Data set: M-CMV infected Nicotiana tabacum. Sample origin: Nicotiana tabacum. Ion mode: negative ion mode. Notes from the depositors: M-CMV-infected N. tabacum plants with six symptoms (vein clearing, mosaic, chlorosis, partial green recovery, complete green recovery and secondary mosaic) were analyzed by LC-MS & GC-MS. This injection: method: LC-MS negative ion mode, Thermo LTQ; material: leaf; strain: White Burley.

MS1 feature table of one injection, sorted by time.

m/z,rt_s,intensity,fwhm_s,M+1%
603.2,211,6.3e2,5,-
386.9,211,6.0e2,5,-
685.3,211,5.5e2,5,-
517.3,211,2.4e3,2,38
505.3,211,1.0e3,4,50
612.1,211,9.3e2,3,55
684.4,211,7.3e2,4,-
669.2,211,7.3e2,4,64
338.3,211,6.8e2,5,-
356.9,211,6.1e2,10,-
479.0,211,5.6e2,4,-
775.1,211,4.9e2,6,-
647.2,212,2.5e3,3,41
154.1,212,1.5e3,3,-
442.3,212,1.1e3,2,32
646.6,212,9.2e2,8,-
278.5,212,7.0e2,10,-
224.1,212,5.4e2,4,-
343.2,212,1.8e3,3,-
236.8,212,1.3e3,8,-
321.1,212,8.3e2,2,-
330.2,212,7.1e2,8,-
378.2,212,7.0e2,4,-
383.1,212,6.6e2,3,-
603.6,212,5.6e2,6,-
536.2,212,5.2e2,16,-
335.0,212,5.2e2,9,-
328.3,213,8.6e2,5,-
334.3,213,8.2e2,5,-
510.3,213,5.9e2,3,-
314.3,213,1.4e3,2,-
534.6,213,7.1e2,6,-
686.4,213,5.9e2,4,63
740.3,213,5.0e2,3,-
316.9,213,4.9e2,5,-
531.2,213,4.8e2,6,-
435.4,214,1.5e3,4,-
369.1,214,7.4e2,5,-
82.1,214,5.4e2,7,-
632.4,214,4.8e2,9,-
435.2,214,1.8e3,3,42
286.0,214,8.9e2,2,-
488.5,214,5.9e2,4,-
354.3,214,5.4e2,5,-
377.1,214,5.4e2,5,-
604.5,214,5.3e2,3,55
426.2,214,5.2e2,13,-
431.3,215,4.3e3,2,-
169.0,215,4.3e3,3,-
507.3,215,2.1e3,3,26
490.4,215,1.2e3,4,-
851.4,215,8.1e2,6,-
372.4,215,7.7e2,4,-
399.3,215,6.6e2,6,-
325.1,215,6.2e2,10,-
585.4,215,5.9e2,4,-
351.0,215,5.1e2,3,-
519.0,215,1.5e3,2,41
623.1,215,1.4e3,3,-
983.3,215,9.0e2,6,74
280.5,215,8.2e2,14,-
323.1,215,6.5e2,7,-
479.3,215,6.2e2,10,-
465.2,215,5.6e2,5,-
299.2,216,3.7e3,3,-
340.2,216,1.0e3,4,-
511.3,216,6.2e2,6,-
306.8,216,5.9e2,7,-
367.1,216,5.2e2,22,-
563.4,216,4.8e2,4,-
682.4,216,4.8e2,4,-
293.1,216,4.7e2,21,-
835.4,216,3.3e3,2,36
535.3,216,1.6e3,5,-
623.4,216,1.0e3,4,-
272.3,216,7.0e2,11,-
375.0,216,4.9e2,14,-
373.3,217,1.1e3,3,-
421.3,217,8.2e2,3,-
236.3,217,7.8e2,9,-
484.9,217,5.9e2,6,-
267.1,217,6.6e2,6,-
865.4,217,6.3e2,5,-
457.1,218,9.8e2,4,-
314.4,218,7.2e2,5,-
665.0,218,5.4e2,6,-
563.1,218,4.9e2,2,-
570.4,218,4.8e2,7,-
696.4,218,4.7e2,5,-
413.2,218,4.5e3,3,30
228.2,218,3.3e3,2,-
331.3,218,1.7e3,2,24
215.2,218,1.5e3,3,-
600.9,218,1.5e3,6,-
379.1,218,1.2e3,2,-
315.3,218,1.1e3,3,-
565.1,218,8.7e2,10,-
469.3,218,6.2e2,12,-
474.3,218,5.7e2,4,-
406.2,218,5.4e2,18,-
274.1,218,5.3e2,11,-
273.0,218,5.1e2,5,-
515.4,218,4.8e2,13,-
599.2,218,4.8e2,3,-
388.3,218,4.7e2,7,-
473.5,218,4.7e2,4,-
564.8,219,1.2e3,7,-
371.4,219,1.0e3,4,-
393.3,219,8.6e2,3,39
557.2,219,7.2e2,5,-
493.3,219,6.6e2,5,-
510.8,219,6.5e2,3,-
456.2,219,6.0e2,5,-
511.7,219,5.8e2,3,-
312.2,219,5.6e2,13,-
843.3,219,2.4e3,3,59
542.7,219,1.4e3,4,33
461.4,219,1.1e3,4,45
471.3,219,6.7e2,11,-
472.4,219,5.6e2,5,-
742.3,219,5.2e2,4,-
627.4,219,4.7e2,7,-
237.0,220,9.2e2,9,-
598.3,220,6.0e2,16,-
385.3,220,5.9e2,4,-
858.5,220,5.2e2,6,-
804.5,220,4.9e2,9,-
220.9,221,3.6e3,3,-
698.3,221,2.1e3,5,64
258.5,221,9.7e2,5,-
499.3,221,8.0e2,5,-
688.2,221,7.1e2,4,-
720.4,221,6.5e2,3,-
585.3,221,5.5e2,7,50
320.3,221,4.8e2,4,-
500.3,221,4.7e2,3,-
280.7,221,1.2e3,4,-
265.1,221,1.1e3,5,-
420.4,221,1.0e3,2,38
305.2,221,4.9e2,12,-
90.2,222,2.7e3,20,-
517.3,222,2.5e3,4,32
111.2,222,1.7e3,11,-
595.3,222,1.1e3,3,-
212.1,222,9.4e2,10,-
426.3,222,9.3e2,3,-
488.3,222,6.9e2,3,-
387.1,222,6.8e2,9,-
449.3,222,2.1e3,4,-
253.3,222,8.1e2,5,-
400.8,222,7.1e2,3,-
439.1,222,5.2e2,6,-
491.4,222,5.1e2,4,-
492.4,223,5.6e2,3,-
748.6,223,5.6e2,6,-
334.5,223,5.3e2,3,-
509.4,223,1.9e3,2,37
884.4,223,7.2e2,2,-
511.2,223,5.8e2,4,-
268.1,223,5.3e2,6,-
712.4,223,4.9e2,5,63
501.2,223,4.7e2,4,-
341.2,224,1.5e3,5,-
429.3,224,1.1e3,4,-
339.2,224,8.7e2,3,-
381.2,224,7.0e2,4,-
267.0,224,9.6e2,37,-
386.7,224,6.2e2,9,-
321.2,225,2.9e3,3,24
253.1,225,1.6e3,10,-
625.3,225,7.9e2,4,47
405.1,225,6.3e2,7,-
596.5,225,5.3e2,7,-
592.6,225,4.9e2,5,-
507.3,225,4.9e2,7,-
803.4,225,2.2e3,3,48
405.3,225,7.9e2,7,-
351.0,225,7.6e2,5,-
703.6,225,7.2e2,3,-
233.1,225,7.0e2,48,-
224.1,225,6.6e2,9,-
411.0,225,6.3e2,8,-
316.1,225,6.3e2,6,-
718.0,225,5.0e2,4,-
308.2,225,4.8e2,8,-
388.8,226,7.0e2,8,-
542.7,226,6.6e2,6,-
350.5,226,5.6e2,11,-
426.1,226,5.1e2,2,-
660.3,226,4.8e2,6,-
84.1,226,4.8e2,44,-
689.6,226,4.7e2,5,-
337.2,227,1.2e3,3,-
437.1,227,6.6e2,8,-
345.4,227,5.7e2,2,-
338.2,227,5.0e2,9,-
289.2,227,3.0e3,2,18
487.2,227,6.8e2,3,-
399.1,227,5.5e2,6,-
294.8,227,5.4e2,8,-
